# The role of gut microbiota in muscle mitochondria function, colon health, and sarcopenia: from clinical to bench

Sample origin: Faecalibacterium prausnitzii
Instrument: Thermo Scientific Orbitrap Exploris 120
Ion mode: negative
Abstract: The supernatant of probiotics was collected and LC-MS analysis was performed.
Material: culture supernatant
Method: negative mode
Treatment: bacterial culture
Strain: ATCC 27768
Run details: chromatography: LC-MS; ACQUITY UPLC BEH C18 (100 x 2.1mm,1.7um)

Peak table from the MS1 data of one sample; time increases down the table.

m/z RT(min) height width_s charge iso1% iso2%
366.1 3.60 4.1e5 7 - - -
767.4 3.60 3.8e5 3 - - -
324.1 3.60 3.8e5 5 - - -
884.4 3.60 2.8e5 4 - - -
506.2 3.60 2.7e5 3 - - -
890.9 3.60 2.0e5 3 - - -
552.8 3.60 1.7e5 3 - - -
540.3 3.60 1.6e5 5 - - -
360.2 3.62 2.3e6 3 - - -
218.1 3.62 2.0e6 3 - - -
87.0 3.62 2.0e6 3 - - -
676.3 3.62 1.7e6 5 - - -
367.1 3.62 1.4e6 5 1 15 -
303.1 3.62 1.1e6 5 - - -
282.1 3.62 8.4e5 3 - - -
236.1 3.62 7.0e5 3 - - -
329.1 3.62 4.9e5 6 - - -
676.8 3.62 4.1e5 4 - - -
802.4 3.62 3.8e5 3 - - -
538.8 3.62 3.6e5 11 - - -
159.0 3.62 3.2e5 3 - - -
157.0 3.62 3.1e5 9 - - -
254.1 3.62 2.7e5 3 - - -
786.9 3.62 2.1e5 7 - - -
1126.6 3.62 2.0e5 5 - - -
890.4 3.62 2.0e5 4 - - -
787.4 3.62 1.9e5 6 - - -
742.4 3.62 1.5e5 9 - - -
427.2 3.63 2.0e6 3 - - -
263.1 3.63 1.3e6 4 - - -
209.1 3.63 1.1e6 6 1 15 -
672.3 3.63 9.9e5 3 - - -
775.4 3.63 8.4e5 3 1 33 -
713.3 3.63 6.4e5 3 - - -
431.2 3.63 6.0e5 6 1 23 -
545.3 3.63 4.9e5 3 1 48 -
374.2 3.63 4.9e5 7 - - -
801.9 3.63 4.0e5 5 - - -
381.1 3.63 3.2e5 9 - - -
869.5 3.63 3.0e5 3 - - -
